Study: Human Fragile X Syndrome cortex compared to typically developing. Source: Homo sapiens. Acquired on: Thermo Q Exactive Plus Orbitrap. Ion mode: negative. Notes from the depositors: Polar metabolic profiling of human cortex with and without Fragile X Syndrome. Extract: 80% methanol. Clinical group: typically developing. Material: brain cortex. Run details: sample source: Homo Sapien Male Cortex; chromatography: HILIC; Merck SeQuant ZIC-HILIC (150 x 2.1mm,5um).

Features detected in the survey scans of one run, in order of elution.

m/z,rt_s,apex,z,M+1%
114.055,796,2.1e5,-,-
121.040,796,1.7e5,-,-
110.035,796,5.0e4,-,-
173.127,796,4.9e4,-,-
110.999,796,4.6e4,-,-
187.061,796,4.5e4,-,-
133.086,796,4.2e4,-,-
369.186,797,1.1e5,-,-
211.060,797,6.8e4,-,-
229.062,797,6.4e4,-,-
347.070,797,6.1e4,-,-
384.192,797,5.8e4,-,-
131.077,797,4.5e4,-,-
641.286,797,4.3e4,-,-
136.050,799,8.0e4,-,-
235.121,799,5.5e4,1,22
175.061,799,4.9e4,-,-
131.034,800,8.2e4,-,-
134.035,800,8.1e4,-,-
157.051,800,6.8e4,-,-
130.040,800,6.7e4,-,-
489.158,800,5.4e4,-,-
189.077,800,4.3e4,-,-
121.028,801,2.9e5,-,-
178.059,801,2.9e5,-,-
391.180,801,8.1e4,-,-
196.057,801,5.8e4,-,-
174.961,801,4.1e4,-,-
258.157,803,1.3e5,-,-
173.957,804,2.0e5,-,-
88.039,806,3.9e5,-,-
90.026,806,1.9e5,-,-
253.077,806,6.7e4,-,-
78.958,807,4.2e5,-,-
131.090,807,1.2e5,-,-
155.946,807,1.1e5,-,-
174.954,809,1.4e5,-,-
235.079,809,9.8e4,1,11
150.055,809,4.5e4,-,-
232.924,810,3.1e5,-,-
315.045,810,4.6e4,-,-
233.924,812,5.6e4,-,-
121.051,813,4.7e4,-,-
74.992,815,1.6e5,-,-
88.039,817,3.9e5,-,-
90.970,817,1.5e5,-,-
158.126,819,1.1e5,-,-
166.053,822,2.8e5,-,-
435.045,822,1.7e5,-,-
74.992,825,1.7e5,-,-
94.992,825,1.3e5,-,-
208.934,826,9.3e4,-,-
235.953,826,4.4e4,-,-
313.931,828,5.2e4,-,-
107.035,831,2.4e5,-,-
92.024,831,5.6e4,-,-
286.912,831,4.5e4,-,-
196.928,831,4.4e4,-,-
145.051,832,9.7e4,-,-
121.051,832,7.7e4,-,-
131.035,832,7.2e4,-,-
303.204,833,6.3e4,-,-
166.053,835,2.8e5,-,-
74.992,836,1.7e5,-,-
89.020,836,4.4e4,-,-
310.902,837,4.1e4,-,-
162.959,838,6.1e4,-,-
166.053,839,3.3e5,-,-
123.044,839,1.5e5,-,-
78.958,842,4.0e5,-,-
112.936,844,3.8e5,-,-
162.959,844,6.7e4,-,-
143.107,847,2.3e5,-,-
107.035,850,3.9e5,-,-
109.040,850,2.5e5,-,-
132.056,850,2.0e5,-,-
116.927,850,1.8e5,-,-
145.051,850,1.7e5,-,-
121.040,850,1.6e5,-,-
148.051,850,1.3e5,-,-
122.035,850,1.2e5,-,-
83.024,850,1.2e5,-,-
131.035,850,1.1e5,-,-
136.051,850,1.0e5,-,-
134.035,850,9.4e4,-,-
163.062,850,8.9e4,-,-
120.056,850,8.7e4,-,-
133.051,850,8.4e4,-,-
118.040,850,8.3e4,-,-
121.051,850,8.0e4,-,-
130.040,850,7.3e4,-,-
157.051,850,6.7e4,-,-
175.062,850,6.5e4,-,-
124.050,850,5.6e4,-,-
147.067,850,5.6e4,-,-
149.046,850,5.4e4,-,-
137.035,850,5.4e4,-,-
105.045,850,5.4e4,-,-
107.024,850,5.4e4,-,-
189.077,850,5.4e4,-,-
186.078,850,5.0e4,-,-
150.066,850,4.9e4,-,-
81.044,850,4.7e4,-,-
110.035,850,4.7e4,-,-
135.030,850,4.6e4,-,-
143.107,851,2.4e5,-,-
74.992,851,1.8e5,-,-
166.053,852,3.2e5,-,-
129.091,855,2.0e5,-,-
123.044,855,1.7e5,1,9
162.959,855,8.3e4,-,-
121.028,857,2.7e5,-,-
116.927,857,2.4e5,-,-
94.992,857,1.5e5,-,-
166.053,858,3.1e5,-,-
121.040,860,1.2e5,-,-
292.892,860,7.4e4,-,-
216.928,860,4.2e4,-,-
96.968,864,4.1e5,-,-
162.959,866,7.7e4,-,-
88.039,870,3.5e5,-,-
254.982,871,2.7e5,1,10
143.107,873,2.5e5,-,-
94.992,873,1.6e5,-,-
74.992,874,1.9e5,-,-
78.958,876,3.4e5,-,-
166.053,877,3.3e5,-,-
109.039,879,2.3e5,-,-
132.056,879,1.8e5,-,-
163.062,879,1.0e5,-,-
175.062,879,6.1e4,-,-
78.958,880,3.3e5,-,-
143.107,880,2.3e5,-,-
96.968,882,3.8e5,-,-
147.067,883,4.9e4,-,-
78.958,885,3.4e5,-,-
162.959,885,7.9e4,-,-
149.046,885,4.3e4,-,-
144.056,885,4.2e4,-,-
121.051,886,9.3e4,-,-
131.035,886,8.7e4,-,-
92.024,886,6.5e4,-,-
133.051,886,6.1e4,-,-
107.024,886,5.0e4,-,-
172.062,886,4.4e4,-,-
107.035,888,1.3e5,-,-
94.992,889,1.6e5,-,-
78.958,890,3.1e5,-,-
96.968,893,3.7e5,-,-
166.053,893,2.9e5,-,-
78.958,895,3.2e5,-,-
94.992,895,1.7e5,-,-
102.055,898,4.5e5,-,-
88.039,898,3.8e5,-,-
128.034,898,2.9e5,-,-
121.051,898,9.7e4,-,-
173.046,898,5.2e4,-,-
147.067,898,5.1e4,-,-
149.046,898,4.9e4,-,-
187.062,898,4.4e4,-,-
78.958,901,2.9e5,-,-
143.107,902,2.4e5,-,-
109.039,905,3.0e5,-,-
132.056,905,2.8e5,-,-
121.028,905,2.5e5,-,-
121.040,905,1.9e5,-,-
148.051,905,1.6e5,-,-
122.035,905,1.5e5,-,-
91.029,905,1.3e5,-,-
163.062,905,1.2e5,-,-
120.056,905,1.2e5,-,-
105.045,905,1.2e5,-,-
136.051,905,1.2e5,-,-
171.067,905,1.0e5,-,-
150.066,905,9.1e4,-,-
175.062,905,8.6e4,-,-
133.051,905,8.2e4,-,-
162.066,905,7.2e4,-,-
147.067,905,7.0e4,-,-
189.077,905,6.1e4,-,-
202.073,905,5.7e4,-,-
137.035,905,5.6e4,-,-
146.035,905,4.8e4,-,-
116.024,905,4.7e4,-,-
146.071,905,4.5e4,-,-
152.046,905,4.5e4,-,-
173.046,905,4.4e4,-,-
107.035,907,4.1e5,1,4
145.051,907,1.7e5,-,-
131.035,907,1.3e5,-,-
134.035,907,1.2e5,-,-
130.040,907,1.0e5,-,-
118.040,907,9.6e4,-,-
157.051,907,9.2e4,-,-
107.024,907,6.4e4,-,-
186.078,907,5.9e4,-,-
160.051,907,5.8e4,-,-
110.035,907,5.4e4,-,-
119.024,907,5.3e4,-,-
93.008,907,5.1e4,-,-
149.046,907,4.9e4,-,-
144.056,907,4.8e4,-,-
133.040,907,4.7e4,-,-
187.062,908,4.5e4,-,-
90.970,909,1.8e5,-,-
172.062,909,5.0e4,-,-
166.053,918,3.1e5,-,-
94.992,918,2.0e5,-,-
109.040,923,3.7e5,-,-
83.024,923,2.8e5,-,-
122.035,923,2.0e5,-,-
136.051,923,1.7e5,-,-
131.035,923,9.6e4,-,-
81.044,923,8.3e4,-,-
107.024,923,7.9e4,-,-
150.066,923,7.7e4,-,-
124.050,923,7.1e4,-,-
149.046,923,7.1e4,-,-
160.051,923,5.3e4,-,-
138.066,923,5.0e4,-,-
166.061,923,5.0e4,-,-
146.035,923,4.5e4,-,-
135.030,923,4.3e4,-,-
97.039,923,4.2e4,-,-
115.075,924,2.8e5,-,-
143.107,924,2.5e5,-,-
128.034,926,2.4e5,-,-
105.935,926,7.3e4,-,-
140.965,931,1.1e5,-,-
166.053,933,3.4e5,-,-
78.958,933,2.7e5,-,-
160.051,936,4.5e4,-,-
131.035,937,7.9e4,-,-
140.964,940,9.3e4,-,-
143.107,942,2.4e5,-,-
90.970,942,2.1e5,-,-
88.039,943,3.3e5,-,-
166.053,943,3.1e5,1,10
121.040,943,1.9e5,-,-
123.044,943,1.6e5,-,-
148.051,943,1.6e5,-,-
131.035,943,1.4e5,-,-
157.051,943,1.2e5,-,-
175.062,943,8.5e4,-,-
150.066,943,8.0e4,-,-
162.066,943,7.4e4,-,-
187.062,943,6.9e4,-,-
147.067,943,6.5e4,-,-
95.024,943,6.4e4,-,-
198.078,943,6.0e4,-,-
144.056,943,5.9e4,-,-
177.077,943,5.9e4,-,-
172.062,943,5.7e4,-,-
125.035,943,5.4e4,-,-
146.035,943,5.3e4,-,-
146.071,943,4.4e4,-,-
173.046,943,4.3e4,-,-
96.968,946,3.0e5,-,-
117.927,946,1.7e5,-,-
121.028,949,2.8e5,-,-
145.051,949,1.7e5,-,-
131.035,949,1.2e5,-,-
92.024,949,9.2e4,-,-
186.078,949,4.3e4,-,-
94.992,952,2.5e5,-,-
88.039,953,3.3e5,-,-
123.044,959,1.6e5,-,-
122.035,959,1.6e5,-,-
131.035,959,9.0e4,-,-
107.024,959,7.2e4,-,-
150.066,959,7.0e4,-,-
149.046,959,6.1e4,-,-
186.078,959,4.5e4,-,-
99.019,959,4.1e4,-,-
74.992,961,1.8e5,-,-
88.039,966,3.9e5,-,-
133.051,966,7.6e4,-,-
119.024,966,5.5e4,-,-
144.056,966,4.6e4,-,-
117.927,968,2.3e5,-,-
129.091,968,2.0e5,-,-
132.056,968,2.0e5,-,-
163.062,968,9.9e4,-,-
187.062,968,5.1e4,-,-
160.051,968,4.9e4,-,-
107.035,969,3.3e5,-,-
145.051,969,1.2e5,-,-
131.035,969,9.0e4,-,-
157.051,969,8.5e4,-,-
118.040,969,7.3e4,-,-
175.062,969,5.7e4,-,-
189.077,969,4.7e4,-,-
94.992,971,2.8e5,-,-
131.035,975,7.6e4,-,-
162.066,975,4.7e4,-,-
94.992,978,2.9e5,-,-
117.927,981,3.1e5,-,-
143.107,981,2.5e5,-,-
123.044,983,1.6e5,-,-
99.925,983,7.8e4,-,-
